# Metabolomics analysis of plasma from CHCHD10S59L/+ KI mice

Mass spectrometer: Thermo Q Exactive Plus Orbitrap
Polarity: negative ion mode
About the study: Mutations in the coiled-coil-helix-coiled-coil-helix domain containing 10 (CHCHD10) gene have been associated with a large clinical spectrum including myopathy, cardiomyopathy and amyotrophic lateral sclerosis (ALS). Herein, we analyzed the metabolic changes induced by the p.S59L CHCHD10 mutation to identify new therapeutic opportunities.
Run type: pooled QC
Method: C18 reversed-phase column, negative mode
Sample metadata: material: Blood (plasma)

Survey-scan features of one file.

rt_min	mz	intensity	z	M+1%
5.27	407.173	4.6e5	1	27
5.27	113.925	3.2e5	-	-
5.27	118.926	2.7e5	-	-
5.27	261.042	2.5e5	-	-
5.27	552.096	2.4e5	1	31
5.27	338.947	2.3e5	1	18
5.27	351.014	1.6e5	-	-
5.28	429.155	3.5e5	1	31
5.28	116.049	3.4e5	-	-
5.28	117.018	2.8e5	-	-
5.28	336.950	2.0e5	1	15
5.28	117.918	2.0e5	-	-
5.28	333.041	4.0e5	1	17
5.28	287.044	3.5e5	1	14
5.29	339.058	1.6e5	-	-
5.30	249.063	3.7e5	1	13
5.31	118.926	2.6e5	-	-
5.32	100.003	1.6e5	-	-
5.33	205.839	9.2e5	-	-
5.33	207.836	8.3e5	-	-
5.33	160.841	4.9e5	-	-
5.33	197.807	4.4e5	-	-
5.33	162.838	4.3e5	-	-
5.33	342.000	3.7e5	-	-
5.33	195.810	3.4e5	-	-
5.33	209.833	2.9e5	-	-
5.33	92.927	2.4e5	-	-
5.33	215.032	2.3e5	-	-
5.33	199.805	2.2e5	-	-
5.33	161.849	1.9e5	-	-
5.33	187.941	1.9e5	-	-
5.33	94.924	1.7e5	-	-
5.34	262.034	2.0e5	-	-
5.34	204.981	5.0e5	1	8
5.38	342.000	1.9e5	-	-
5.38	163.846	1.6e5	-	-
5.40	301.057	5.4e5	1	13
5.41	118.058	2.0e5	-	-
5.43	213.004	2.1e5	-	-
5.44	118.926	2.6e5	-	-
5.45	261.979	2.2e5	-	-
5.45	185.042	1.6e5	-	-
5.46	118.058	2.2e5	-	-
5.46	96.968	4.1e5	-	-
5.48	118.926	2.6e5	-	-
5.49	113.925	2.6e5	-	-
5.53	118.926	2.6e5	-	-
5.55	367.199	1.6e5	1	21
5.57	428.112	9.4e5	1	18
5.58	118.926	2.8e5	-	-
5.59	414.097	2.2e5	1	21
5.60	125.023	2.3e5	-	-
5.60	219.845	1.6e5	-	-
5.63	231.932	5.6e5	-	-
5.63	102.956	3.8e5	-	-
5.63	248.961	2.0e5	-	-
5.64	195.077	1.6e5	-	-
5.66	225.088	1.8e5	1	13
5.66	184.061	3.7e5	-	-
5.66	286.091	2.9e5	1	10
5.68	118.926	2.5e5	-	-
5.70	176.038	5.9e5	-	-
5.70	118.926	2.6e5	-	-
5.72	118.926	2.7e5	-	-
5.72	202.018	1.6e5	-	-
5.72	115.039	2.1e5	-	-
5.74	357.083	4.0e5	1	16
5.78	118.926	2.7e5	-	-
5.78	200.092	1.7e5	-	-
5.79	153.055	2.9e5	-	-
5.79	109.065	3.8e5	1	8
5.80	196.028	9.4e5	1	6
5.80	171.066	2.2e5	-	-
5.81	203.082	1.9e5	-	-
5.82	365.136	7.9e5	1	18
5.82	158.009	1.8e5	-	-
5.83	204.051	3.4e5	1	8
5.84	204.124	1.9e5	-	-
5.85	118.926	2.6e5	-	-
5.87	189.076	2.1e5	-	-
5.89	118.926	2.7e5	-	-
5.90	157.862	4.0e5	-	-
5.91	118.926	2.7e5	-	-
5.92	200.092	1.1e6	1	10
5.94	164.035	2.6e5	1	9
5.94	395.194	4.9e5	1	22
5.96	93.033	2.1e5	-	-
5.97	118.926	2.7e5	-	-
5.99	287.017	6.3e5	1	10
6.02	187.061	2.3e5	-	-
6.03	163.039	1.7e5	-	-
6.03	175.097	1.5e5	-	-
6.04	118.926	2.8e5	-	-
6.04	249.038	2.8e5	1	12
6.06	202.108	1.7e5	-	-
6.06	117.055	2.2e5	-	-
6.07	118.926	2.8e5	-	-
6.10	99.925	6.9e5	-	-
6.17	146.938	2.4e5	-	-
6.19	118.926	2.7e5	-	-
6.20	289.974	3.3e5	-	-
6.21	118.926	2.6e5	-	-
6.22	167.032	7.9e5	-	-
6.24	118.926	2.6e5	-	-
6.25	168.066	2.1e5	-	-
6.25	101.060	4.7e5	-	-
6.26	131.070	2.4e5	-	-
6.27	259.130	3.8e5	1	15
6.29	202.108	5.2e5	1	15
6.29	118.926	2.7e5	-	-
6.29	274.003	2.5e5	-	-
6.29	156.066	7.2e5	1	8
6.29	180.030	1.5e5	-	-
6.31	229.003	2.0e5	-	-
6.32	118.926	2.8e5	-	-
6.32	134.874	2.7e5	-	-
6.33	146.053	4.2e5	-	-
6.34	117.918	2.1e5	-	-
6.34	158.081	7.2e5	-	-
6.34	118.926	2.9e5	-	-
6.39	117.918	2.2e5	-	-
6.40	144.045	5.8e5	-	-
6.41	276.157	1.8e5	-	-
6.44	169.014	3.6e5	1	8
6.44	118.926	2.9e5	-	-
6.46	190.054	7.0e5	1	10
6.47	180.861	1.6e5	-	-
6.49	190.928	2.6e5	-	-
6.50	281.112	1.6e5	-	-
6.51	219.087	6.8e5	-	-
6.51	222.077	6.1e5	-	-
6.53	118.926	2.9e5	-	-
6.53	285.182	1.8e5	1	17
6.54	101.060	2.4e5	-	-
6.54	227.104	1.9e5	-	-
6.58	226.070	2.8e5	-	-
6.58	118.926	2.7e5	-	-
6.60	337.144	2.6e5	1	12
6.60	174.022	7.3e5	1	9
6.61	118.926	2.8e5	-	-
6.62	99.925	8.0e5	-	-
6.64	118.926	3.0e5	-	-
6.65	139.039	2.7e5	-	-
6.67	269.067	3.4e5	1	13
6.70	118.926	2.8e5	-	-
6.71	139.039	2.7e5	-	-
6.73	202.108	6.5e5	-	-
6.73	171.066	1.8e5	-	-
6.75	118.926	2.9e5	-	-
6.77	321.149	4.7e5	1	16
6.77	182.045	9.5e5	1	11
6.77	372.974	1.6e5	1	17
6.78	250.033	6.0e5	1	10
6.78	123.031	4.0e5	1	6
6.78	314.209	2.1e5	-	-
6.78	206.043	1.7e5	1	11
6.79	122.024	2.0e5	-	-
6.84	118.926	2.8e5	-	-
6.85	127.039	5.6e5	1	8
6.88	146.960	3.5e5	-	-
6.89	226.108	2.1e5	1	14
6.90	244.119	6.6e5	1	14
6.90	118.926	2.8e5	-	-
6.92	279.102	2.6e5	-	-
6.92	118.926	3.0e5	-	-
6.93	251.114	2.6e5	-	-
6.94	293.115	8.9e5	1	15
6.99	143.070	2.5e5	-	-
7.00	118.926	2.9e5	-	-
7.01	226.070	3.3e5	1	10
7.02	118.926	2.9e5	-	-
7.02	206.045	2.4e5	-	-
7.03	246.992	2.3e5	-	-
7.04	114.933	5.1e5	-	-
7.04	119.034	5.1e5	-	-
7.07	109.028	4.0e5	-	-
7.07	118.926	3.0e5	-	-
7.07	157.050	1.8e5	-	-
7.09	113.925	4.4e5	-	-
7.10	217.865	5.1e5	-	-
7.10	425.103	3.5e5	1	18
7.10	118.926	3.0e5	-	-
7.10	159.859	2.4e5	-	-
7.10	236.010	6.4e5	1	11
7.10	262.012	2.2e5	-	-
7.10	179.047	2.0e5	-	-
7.10	375.997	1.7e5	-	-
7.11	215.868	8.5e5	-	-
7.11	379.092	6.3e5	1	21
7.11	308.009	6.2e5	1	14
7.11	340.984	3.6e5	1	14
7.11	314.026	3.1e5	-	-
7.11	355.000	3.1e5	-	-
7.11	357.110	2.9e5	1	34
7.11	317.969	2.2e5	1	14
7.11	338.893	1.6e5	-	-
7.11	277.976	4.7e5	1	11
7.11	368.979	3.7e5	-	-
7.11	322.974	2.6e5	-	-
7.11	148.039	2.0e5	-	-
7.11	348.922	1.9e5	-	-
7.11	263.029	1.6e5	-	-
7.12	238.007	2.0e5	-	-
7.12	189.076	1.8e5	-	-
7.12	306.979	1.6e5	-	-
7.12	201.096	2.5e5	-	-
7.12	125.872	1.9e5	-	-
7.14	118.926	3.0e5	-	-
7.15	136.871	3.5e5	-	-
7.15	234.077	2.2e5	1	22
7.19	261.008	8.2e5	-	-
7.19	243.172	1.6e5	-	-
7.20	132.867	4.6e5	-	-
7.20	118.926	2.8e5	-	-
7.26	244.119	6.0e5	-	-
7.26	118.926	2.8e5	-	-
7.26	226.108	1.9e5	-	-
7.26	252.088	2.4e5	1	15
7.29	314.173	3.0e5	1	17
7.29	273.146	1.6e5	-	-
7.30	201.076	3.7e5	1	11
7.30	302.056	1.6e5	1	14
7.31	111.080	2.3e5	-	-
7.31	363.027	2.2e5	1	17
7.31	272.024	1.6e5	-	-
7.31	203.092	2.5e5	-	-
7.31	317.021	1.6e5	-	-
7.31	180.033	9.9e5	1	6
7.35	118.926	2.7e5	-	-
7.40	131.070	5.9e5	1	7
7.40	217.017	4.0e5	1	11
7.40	229.083	3.0e5	1	11
7.40	118.926	2.9e5	-	-
7.42	201.889	1.7e5	-	-
7.43	211.918	2.2e5	-	-
7.44	236.930	1.6e5	-	-
7.46	332.126	1.8e5	1	17
7.46	118.926	3.1e5	-	-
7.46	252.979	2.4e5	1	11
7.48	317.092	2.6e5	1	11
7.48	170.081	5.3e5	-	-
7.48	246.992	4.7e5	1	10
7.52	118.926	2.9e5	-	-
7.55	151.039	2.2e5	-	-
7.55	203.056	2.0e5	-	-
7.55	202.108	1.9e5	1	12
7.55	243.135	5.4e5	1	12
7.55	107.049	2.7e5	-	-
7.55	202.018	2.0e5	-	-
7.56	181.048	5.2e5	1	9
7.57	160.069	3.3e5	-	-
7.57	90.932	2.2e5	-	-
7.61	118.991	3.3e5	-	-
7.61	331.140	2.6e5	1	17
7.62	285.135	1.9e5	-	-
7.63	118.991	3.7e5	-	-
7.63	200.986	2.2e5	-	-
7.64	162.982	3.9e5	-	-
7.64	328.990	2.2e5	-	-
7.65	118.926	3.0e5	-	-
7.67	295.140	3.4e5	-	-
7.68	231.992	2.2e5	-	-
7.69	118.926	2.8e5	-	-
7.69	216.124	2.4e5	1	13
7.71	235.072	5.6e5	-	-
7.72	401.203	3.4e5	1	20
7.73	118.926	3.1e5	-	-
7.73	155.071	1.6e5	-	-
7.75	188.092	4.7e5	1	11
7.75	165.019	3.1e5	1	12
7.75	299.198	1.8e5	1	18
7.76	61.987	3.3e5	-	-
7.76	118.926	2.8e5	-	-
7.77	132.867	4.7e5	-	-
7.77	186.113	4.0e5	-	-
7.77	230.997	3.3e5	-	-
7.77	134.864	2.7e5	-	-
7.77	244.119	2.6e5	-	-
7.77	84.989	1.9e5	-	-
7.77	74.023	1.7e5	-	-
7.77	260.054	6.1e5	-	-
7.78	118.926	2.9e5	-	-
7.80	144.923	9.6e5	-	-
7.81	233.103	2.5e5	-	-
7.82	118.926	3.1e5	-	-
7.83	222.026	3.8e5	1	8
7.83	171.066	1.8e5	-	-
7.83	212.093	2.6e5	1	13
7.84	258.135	6.5e5	1	17
7.84	261.008	2.8e5	-	-
7.85	118.926	3.1e5	-	-
7.86	412.175	4.1e5	1	18
7.89	93.033	3.1e5	-	-
7.89	144.923	9.5e5	-	-
7.90	226.070	2.8e5	1	9
7.90	119.034	5.3e5	-	-
7.90	336.073	2.5e5	1	18
7.90	250.072	2.0e5	-	-
7.90	102.956	3.8e5	-	-
7.90	118.926	3.0e5	-	-
7.91	240.979	4.5e5	-	-
7.91	93.033	3.6e5	-	-
7.92	173.990	1.9e5	-	-
7.93	226.108	1.1e6	1	15
7.93	134.894	6.3e5	-	-
7.93	290.035	5.4e5	1	13
7.94	474.212	2.0e5	-	-
7.95	135.044	5.6e5	1	9
7.95	319.113	3.2e5	1	23
7.95	442.185	1.8e5	1	23
7.96	241.119	1.0e6	1	16
7.96	309.108	1.5e5	-	-
7.97	203.092	3.9e5	-	-
7.99	283.083	3.3e5	1	15
7.99	170.082	1.9e5	-	-
8.00	185.081	4.3e5	1	13
8.00	260.151	2.2e5	1	20
8.02	190.050	4.8e5	-	-
8.02	213.077	2.7e5	-	-
8.02	199.058	1.7e5	-	-
8.03	233.103	3.9e5	-	-
8.04	223.181	7.1e5	-	-
8.05	118.926	3.3e5	-	-
8.05	250.112	2.9e5	1	13
8.06	383.160	1.6e5	-	-
8.08	258.135	7.1e5	1	17
8.08	134.894	6.4e5	-	-
8.08	110.975	4.6e5	-	-
8.08	266.128	2.3e5	-	-
8.09	280.144	1.0e6	1	13
8.10	149.024	4.1e5	1	13
8.11	187.051	3.3e5	-	-
8.11	444.201	3.2e5	1	19
8.11	165.055	2.8e5	1	13
8.11	79.956	2.2e5	-	-
8.12	226.070	5.4e5	1	13
8.12	125.023	1.6e5	-	-
8.13	231.077	2.9e5	1	17
8.14	341.961	1.9e5	-	-
8.14	144.923	1.1e6	-	-
8.14	110.975	7.0e5	-	-
8.14	114.933	5.4e5	-	-
8.14	119.034	5.0e5	-	-
8.15	347.978	1.6e5	-	-
8.15	118.926	3.3e5	-	-
8.16	249.088	4.0e5	-	-
8.16	79.956	2.5e5	-	-
8.16	210.994	2.3e5	-	-
8.16	279.990	1.1e6	-	-
8.18	361.118	1.9e5	-	-
8.19	215.092	2.4e5	-	-
8.20	287.125	1.8e5	1	15
8.21	61.987	3.1e5	-	-
8.22	216.124	1.0e6	1	11
8.22	219.951	1.5e5	-	-
8.22	339.166	3.2e5	-	-
8.23	255.088	5.4e5	1	15
8.23	387.167	1.7e5	-	-
8.24	338.089	1.6e5	1	21
8.25	114.933	5.4e5	-	-
8.25	118.926	3.0e5	-	-
8.25	228.124	2.5e5	1	13
8.26	261.008	5.7e5	1	11
8.27	228.034	2.7e5	1	14
8.27	163.039	2.1e5	-	-
8.28	361.106	2.5e5	1	11
8.29	214.108	5.8e5	1	13
8.29	174.055	2.5e5	-	-
8.30	118.926	3.1e5	-	-
8.30	257.151	3.7e5	1	17
8.31	258.135	1.8e5	1	15
8.33	132.922	3.5e5	-	-
8.36	309.107	6.4e5	1	12
8.37	178.977	1.9e5	-	-
8.37	247.028	1.6e5	-	-
8.37	172.097	1.1e6	1	9
8.37	363.121	8.9e5	1	18
8.37	198.113	5.8e5	1	11
8.37	217.108	1.7e5	-	-
8.37	377.095	1.6e5	-	-
8.37	228.124	1.6e5	-	-
8.37	385.102	1.6e5	-	-
8.38	157.011	2.2e5	-	-
8.38	333.183	1.6e5	1	26
8.39	398.102	3.4e5	-	-
8.39	118.926	3.3e5	-	-
8.40	129.055	1.1e6	-	-
8.41	171.066	1.9e5	-	-
8.41	165.055	1.6e5	-	-
8.43	315.049	4.2e5	1	13
8.43	283.083	9.8e5	1	14
8.44	113.988	2.2e5	-	-
8.44	163.039	2.2e5	-	-
8.45	818.855	1.1e6	2	89
8.45	138.019	8.6e5	1	6
8.45	177.956	2.6e5	-	-
8.45	829.846	2.4e5	2	98
8.45	186.077	1.6e5	-	-
8.45	396.124	2.2e5	1	22
8.46	118.926	2.9e5	-	-
